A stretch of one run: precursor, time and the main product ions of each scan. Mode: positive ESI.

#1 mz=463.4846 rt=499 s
239.1687 999
313.3178 251
357.2716 235
419.4160 100
240.3004 92
221.1998 87
375.4207 74
151.1719 46
358.3848 45
195.2215 26
420.4490 23

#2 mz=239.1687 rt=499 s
133.1682 999
177.2184 304
134.1665 100
151.1554 72
221.2177 70
195.2146 38

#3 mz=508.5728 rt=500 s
491.4887 999
489.4888 967
490.5081 331
492.5851 250

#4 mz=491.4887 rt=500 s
239.1634 999
133.1665 424
341.3270 134
240.1815 127
221.2173 81
385.3989 70
339.2585 55
383.3726 50
151.0951 38
447.4278 37
445.4514 36
195.2061 34
297.3210 28
403.3591 28
386.3673 23
340.2388 21

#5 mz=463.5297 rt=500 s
239.1635 999
357.3192 252
313.3557 245
177.2105 192
419.4657 111
240.2471 106
221.2198 85
269.2144 78
375.3413 56
151.1183 52
358.4075 48
195.1440 37

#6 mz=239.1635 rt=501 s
133.1735 999
177.1878 343
89.1066 248
151.1998 57
134.1740 44
221.2158 40
222.2119 27

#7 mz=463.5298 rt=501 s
239.2048 999
133.1661 651
313.2370 281
357.2457 253
177.1218 189
419.4548 120
221.1971 105
240.1794 83
269.2527 81
375.3638 52
314.3025 39
358.3291 39
195.2107 32
225.2152 29
420.5105 20

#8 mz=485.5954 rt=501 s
466.3965 999
467.4846 410
483.4498 326
469.3646 141
468.4874 83
233.2840 37
117.0345 32

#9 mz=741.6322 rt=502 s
723.6441 999
705.6837 411
724.6488 352
722.7531 277
687.5792 181
581.5067 175
706.6220 137
563.5032 132
683.5984 121
225.1986 106
721.5491 100
739.5217 89
517.5844 88
511.5745 80
529.5469 80
682.6439 67
688.6085 67
705.0505 59
369.3987 56
669.5954 54
513.3892 50
545.5189 49
647.6840 49
495.5291 46
681.5595 42
549.3495 42
493.5903 41
287.3376 40

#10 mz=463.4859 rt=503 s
239.1489 999
133.0957 655
357.2828 260
177.1981 250
313.2871 250
419.4219 88
240.2654 85
221.2328 84
269.3233 71
375.4403 67
358.4009 52
314.3839 46
195.1955 34
127.1515 23
113.0987 20

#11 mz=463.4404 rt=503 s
239.1705 999
133.0590 626
313.2689 282
357.2963 235
177.1391 220
240.0815 121
419.4166 104
221.1852 100
269.2724 66
151.1883 59
375.4150 58
314.3169 54
195.2288 52
358.2397 48
134.1330 28

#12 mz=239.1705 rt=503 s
133.1467 999
177.2227 292
151.0791 63
221.2801 60
195.2259 41

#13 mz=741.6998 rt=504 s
723.6773 999
705.6207 470
724.7406 252
687.6946 226
581.4710 197
722.5918 153
225.1974 138
706.6270 138
563.6655 130
683.6934 120
511.4763 97
739.4871 97
493.4830 95
517.4614 94
682.6989 93
688.7130 85
529.4214 78
665.7426 75
721.5521 72
545.6564 64
647.6140 59
369.4440 58
649.6047 56
207.2397 54
513.5459 53
669.6694 52
582.5801 44
423.1863 44

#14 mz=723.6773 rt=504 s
705.6754 999
687.6121 371
706.6370 237
704.6048 229
373.4178 128
703.8392 125
563.5003 121
688.6573 96
511.5195 85
567.5302 78
669.6511 67
581.6922 55
225.2576 49
647.8364 36
429.2778 35
493.4530 35
444.4970 34
665.5910 33
261.2340 32
447.2632 31
670.6241 30
685.6976 29
545.7101 28
343.4265 28
678.4680 27
369.3753 27
471.1851 26
631.6782 26

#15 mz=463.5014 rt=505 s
239.1761 999
133.0890 698
313.2721 280
357.3349 267
177.1377 229
419.4922 120
240.2691 103
221.2557 102
375.4181 79
269.3376 77
314.3873 51
358.3974 44
195.2186 37
134.1009 37
376.4624 26
111.0948 23
225.1788 21

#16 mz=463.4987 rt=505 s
239.1660 999
133.1124 607
313.3210 269
357.3714 229
177.2246 188
240.2266 118
419.4597 105
221.1566 99
375.4226 56
195.1355 50
358.4263 48
151.1477 44
356.7343 23
225.2660 23

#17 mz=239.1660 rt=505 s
133.1350 999
177.2203 256
151.1398 73
221.1533 65
134.1210 31
178.1989 30

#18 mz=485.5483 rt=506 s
466.4462 999
483.5268 466
467.4307 412
465.3687 154
469.5260 126
468.5508 91
235.1813 85
474.6557 73
449.4450 45
391.3973 43
175.1812 42
304.1934 40
425.3390 38
451.1300 38
427.4257 38
233.2323 34
251.2307 32
447.3767 31
157.1988 27
443.4266 24
426.4784 23

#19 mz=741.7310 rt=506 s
723.7136 999
705.5727 502
687.7009 297
724.7204 276
581.4479 217
722.7750 184
706.5959 170
225.1861 160
563.6099 153
683.5003 111
529.4869 91
682.5405 88
511.5598 87
493.4698 83
721.6861 80
739.4935 73
688.6395 70
545.6672 69
649.7362 67
517.5285 61
495.4903 59
207.2557 55
669.5091 54
665.7267 51
647.7437 49
704.7902 44
549.5143 44
421.4982 41

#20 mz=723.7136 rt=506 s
705.7055 999
687.6051 324
706.6601 291
704.6022 128
563.5921 109
703.7415 106
581.5751 87
373.3072 87
669.7051 71
511.6158 67
545.5143 64
493.4564 57
678.4357 49
688.5328 46
647.4537 44
549.5371 41
567.5932 39
371.3758 39
539.5643 35
582.6479 34
489.5337 30
547.6464 29
580.7172 28
583.3799 27
551.4709 26
613.6229 25
497.5891 24
209.2623 24

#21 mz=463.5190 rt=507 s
239.1440 999
133.0987 646
313.3101 292
357.2825 260
177.2076 230
419.4292 120
221.2369 95
240.2483 87
269.1749 85
375.3379 67
358.4197 66
151.1273 49
195.1528 44
111.1204 36
134.1676 32
141.0837 27
420.2732 22
155.1961 22
127.0831 21
267.2790 20

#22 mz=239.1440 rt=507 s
133.0968 999
177.2004 382
134.0160 68
221.1874 46
195.2064 43
178.2173 30

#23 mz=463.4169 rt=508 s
239.1723 999
133.0909 663
313.2982 252
357.2148 249
177.1789 213
221.1553 90
240.2045 89
419.4439 83
375.4006 69
314.2941 57
269.2191 57
358.3087 37
141.1808 34
134.1605 29
125.1580 28
178.1703 23
127.1504 22
420.4509 21

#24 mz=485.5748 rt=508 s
466.4199 999
483.4094 662
467.4171 647
465.3428 338
468.4980 224
469.4047 196
175.0477 98
425.4888 97
233.2896 88
449.5464 87
423.4314 76
443.4592 68
428.5086 64
447.4809 59
384.3734 58
361.2386 56
343.3412 51
411.3402 51
426.7076 41
427.4699 40
291.1075 40
476.5204 36
308.3520 35
235.0234 34
227.2200 33
475.4820 32
239.2267 31

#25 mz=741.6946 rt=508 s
723.6175 999
705.7307 512
724.6298 268
687.5642 253
581.5087 190
722.7078 139
683.7194 137
225.2828 134
563.4374 133
706.6863 109
511.4285 105
721.7763 98
529.4587 94
739.5640 78
682.6135 76
669.7277 75
517.5910 73
493.5649 72
545.7076 68
688.6586 67
649.5870 66
705.0195 58
369.3260 52
207.2313 48
421.3589 44
665.5474 43
567.6304 41
549.5237 41

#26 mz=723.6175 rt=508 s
705.6313 999
687.7935 420
706.6662 181
704.6054 160
373.3737 141
563.5772 139
581.6978 108
511.5453 100
688.6242 91
531.4173 69
687.1845 67
539.5406 58
549.6353 58
493.4821 48
301.3586 38
499.4584 36
647.5731 36
261.3287 35
489.4409 33
703.4651 31
512.7892 29
315.2731 29
631.5444 28
580.9948 28
574.5177 28
487.5240 27
287.2623 27
425.4539 26

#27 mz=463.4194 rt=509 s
239.1407 999
133.0935 593
313.2958 262
357.2804 195
419.4463 99
221.2633 98
240.2076 91
269.2623 70
375.3729 60
358.2879 54
314.3743 47
420.4099 37
97.0883 35
151.1883 35
443.2430 23

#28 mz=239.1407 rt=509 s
89.1045 999
177.1679 764
221.1671 512
151.1405 342
195.2174 217
134.1704 206
196.0874 58
175.0829 23

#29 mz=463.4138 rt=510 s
239.1045 999
133.0822 663
313.2615 303
357.3362 239
177.1890 228
240.1770 116
419.4175 113
221.1455 98
269.3138 82
134.0624 42
358.4179 40
195.2128 39
314.2764 33
111.1481 31

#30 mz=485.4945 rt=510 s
483.5004 999
466.4677 944
467.4781 744
465.3441 365
469.4719 233
448.5200 161
451.4208 146
337.2481 129
233.2618 118
423.1638 111
449.4360 109
291.2851 99
441.6600 85
293.2535 70
411.3940 67
267.2903 64
450.2419 61
251.2419 58
177.2287 52
284.3247 47
447.4050 47
299.0219 46
391.3297 45
476.8283 45
285.3365 43
366.3093 42
309.2372 39
175.1206 38

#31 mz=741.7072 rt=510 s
723.6490 999
705.6377 537
687.6156 276
724.6714 249
581.5067 236
722.8306 148
706.6931 135
683.5883 127
563.4411 121
529.4088 109
511.4925 98
739.5582 87
682.6511 80
545.6583 74
669.7307 70
451.4707 67
493.4828 61
549.4326 56
665.6448 53
647.7845 52
447.4111 51
721.6116 50
649.5455 47
688.6605 47
369.3937 43
421.4418 42
291.1555 42
582.6193 42

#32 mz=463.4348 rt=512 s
239.2405 999
133.0822 613
313.3068 282
357.1790 268
177.1780 171
221.2325 86
419.4962 85
240.1607 83
375.4576 69
269.2940 63
358.2790 46
314.3570 40
134.1774 34
225.1715 22

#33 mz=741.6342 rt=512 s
723.6354 999
705.5635 573
687.6264 288
724.6799 257
581.5540 175
563.5377 159
225.2193 145
529.4815 115
722.7053 109
706.5436 107
683.5685 106
739.5179 106
682.7392 99
517.4377 96
493.5428 82
649.5744 74
721.5952 73
511.4532 72
665.5858 60
545.6212 58
688.7308 50
647.6274 48
669.5576 47
301.3133 46
549.5349 43
664.5534 43
355.3892 40
495.5269 38

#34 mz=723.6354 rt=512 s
705.5367 999
687.7165 307
706.6240 167
563.4787 112
581.7408 85
688.8134 67
549.5506 60
493.5758 48
511.5496 47
225.2634 47
373.3160 46
545.6871 38
669.7204 36
649.6237 35
613.5798 34
565.5927 29
703.5901 28
375.2739 26
647.6169 25
369.4015 25
486.7923 23
417.3102 22
631.6627 22
512.8307 22
386.3893 22
579.6749 21
537.3826 21
541.7714 20

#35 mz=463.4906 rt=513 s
239.1140 999
133.1224 690
313.3218 283
357.2785 264
177.1505 226
419.4409 108
240.2733 97
269.3212 80
221.1881 78
375.3407 57
151.0808 54
358.4079 51
195.0884 45
420.4134 36
267.3374 36
443.4336 29
377.1503 28
376.3723 27
225.2841 27
445.3401 26

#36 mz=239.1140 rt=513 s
133.1064 999
177.1866 264
89.1025 193
195.1777 108
221.2713 28
151.1824 25

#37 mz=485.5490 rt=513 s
466.4432 999
483.4495 700
467.4157 502
465.3502 272
469.4988 191
468.5504 186
449.3417 132
423.4438 79
425.4215 78
451.4874 69
291.2770 64
424.5217 61
448.3232 60
284.3278 49
233.2563 47
427.4277 46
381.3979 45
355.3400 44
235.2073 44
329.2488 42
385.2696 41
251.2849 38
345.3978 35
384.3113 35
309.1825 34
319.0543 34
200.2528 32
433.8152 32

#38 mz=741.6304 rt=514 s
723.5372 999
705.6456 477
687.5790 272
724.5746 213
581.4507 197
225.2355 129
563.5998 118
739.4816 118
706.7463 114
529.4114 88
517.6250 85
683.5869 81
511.4352 77
688.6296 70
682.5739 59
451.4591 58
649.6456 58
545.5410 57
669.6743 48
493.5654 48
665.5742 47
721.6823 44
495.5411 42
421.3911 42
369.3876 42
647.5746 40
513.5139 35
355.3998 35

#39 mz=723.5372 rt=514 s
705.5969 999
687.8169 402
706.5795 200
581.5124 136
704.8947 128
563.6313 116
549.5249 100
669.5286 79
493.5916 78
511.5749 74
545.6965 65
688.8592 54
703.6965 54
565.7383 41
421.5050 39
567.5264 38
665.4606 36
373.4526 35
369.2795 35
357.3875 35
423.4354 34
721.6782 33
237.2921 32
481.5189 31
291.3379 31
512.6691 30
537.6284 29
289.3357 28

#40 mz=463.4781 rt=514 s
239.1480 999
133.0739 615
313.3296 316
357.2882 229
177.0959 201
419.4753 118
240.2265 92
221.1950 82
375.3727 78
151.1714 57
358.2984 52
377.3603 46
445.3239 45
195.2195 44
443.3107 43
134.1444 39
111.1281 31
420.5062 31
461.3333 27

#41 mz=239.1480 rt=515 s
133.1152 999
177.1919 254
89.1117 193
195.1960 77
221.2492 72
134.0878 59
178.1263 57
151.1778 49

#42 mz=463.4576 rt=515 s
239.1610 999
133.1747 636
313.3116 310
357.1812 275
177.2041 203
377.0128 140
240.1667 99
221.1562 85
269.2995 83
314.3732 71
375.4635 65
358.3669 59
195.1233 56
420.4959 29
117.1520 25
378.2458 24
443.3033 24
345.2470 23

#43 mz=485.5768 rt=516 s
483.5014 999
466.4757 976
467.4782 826
465.3887 440
469.4845 317
449.4499 317
468.5566 285
383.8113 170
295.3360 170
425.3461 155
385.0768 142
337.3072 121
381.3943 121
423.2620 121
426.2811 117
233.0231 114
299.3132 113
315.3015 111
309.3844 108
291.2272 107
448.5086 104
451.2472 89
239.1872 84
353.3110 80
430.4541 79
227.2242 76
283.2177 70
388.7104 66

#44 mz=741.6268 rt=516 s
723.5176 999
705.6288 498
687.5622 273
724.6522 238
581.5182 195
563.5225 146
706.7311 137
739.6168 118
529.3298 103
683.5972 96
511.5550 93
649.5565 74
669.7825 73
545.5207 66
517.5671 66
688.5991 65
682.6172 59
451.4236 59
493.4266 56
647.6777 55
369.3986 47
207.1631 46
549.5308 46
421.4072 44
665.5758 41
624.5835 41
582.5850 40
355.4031 40

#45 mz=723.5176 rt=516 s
705.7164 999
687.5923 302
706.7204 167
511.4616 129
563.4968 126
581.5443 92
704.7244 73
549.4537 49
669.5638 44
523.3348 34
688.4854 31
567.6159 31
647.4872 31
407.4541 30
493.4659 27
547.5345 23
341.3017 22
512.9807 22
447.9787 21
582.5720 21
665.9675 21
291.2760 21
598.8486 20
379.4300 20

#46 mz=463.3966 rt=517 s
239.1571 999
133.0960 559
313.3124 280
377.1954 232
357.2947 223
177.1494 211
419.4538 104
221.2493 89
240.2211 87
345.2430 69
358.3255 57
375.3501 51
151.1902 48
134.1750 33
443.4441 33
378.2217 31
420.4344 26
178.2164 23
155.0415 22
355.1499 21

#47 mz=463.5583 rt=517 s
239.2365 999
133.0714 611
313.2821 275
357.1644 265
177.0924 205
377.1117 179
221.1565 112
419.4892 94
375.4340 78
443.3944 72
240.1724 71
358.2329 62
314.3266 59
151.1411 46
445.3450 44
378.1612 43
345.3683 37
134.1628 33
461.4947 32
420.5053 32
97.1093 29
444.5280 29
111.1421 28
141.0360 24
355.4199 23
376.3918 23
225.2072 23
447.4678 21

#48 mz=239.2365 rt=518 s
133.1172 999
177.2021 297
195.1125 116
151.1009 99
134.1337 86
220.9579 49
178.1959 23

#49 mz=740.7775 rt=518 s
723.5336 999
705.5953 495
687.6128 254
581.5500 167
721.6285 117
563.6705 109
511.4153 93
529.4823 79
493.4966 76
545.5673 68
517.5853 66
682.6878 60
683.5710 54
669.6058 51
681.7485 48
369.2959 44
649.7232 44
513.5911 42
549.5222 41
665.6309 39
421.3475 38
647.5502 36
209.1828 35
495.5049 33
724.6269 31
223.2699 31
635.5455 29
567.5002 29

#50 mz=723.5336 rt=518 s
705.7458 999
687.6559 300
581.5593 154
703.5656 145
563.5286 123
704.5873 87
493.3907 66
721.6547 56
511.3948 54
513.5807 43
555.5673 35
669.6250 34
509.4239 34
557.6229 31
631.5353 31
549.5217 31
567.5348 30
545.5276 29
429.4286 28
523.5783 28
677.5926 24
483.4238 24
686.5654 23
521.5935 22
629.5665 22
443.3864 21
495.4825 21
529.6249 21

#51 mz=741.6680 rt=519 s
723.7289 999
705.5244 574
687.6449 277
724.7617 254
581.4787 201
563.6558 137
739.4479 136
225.2256 132
706.5696 129
511.4228 106
683.5303 101
529.6396 85
493.4714 81
682.6142 80
545.3419 79
722.7695 71
517.6025 69
669.5942 64
649.6745 62
688.7615 57
549.4863 48
582.4885 47
513.4791 46
665.6836 46
647.6202 46
207.1891 45
664.6543 41
421.5130 36

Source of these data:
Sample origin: Natrarchaeobius haloalkaliphilus
Acquired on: LTQ XL
This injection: material: archaeal biomass lipid extract; setting: hypersaline lake isolate
Project: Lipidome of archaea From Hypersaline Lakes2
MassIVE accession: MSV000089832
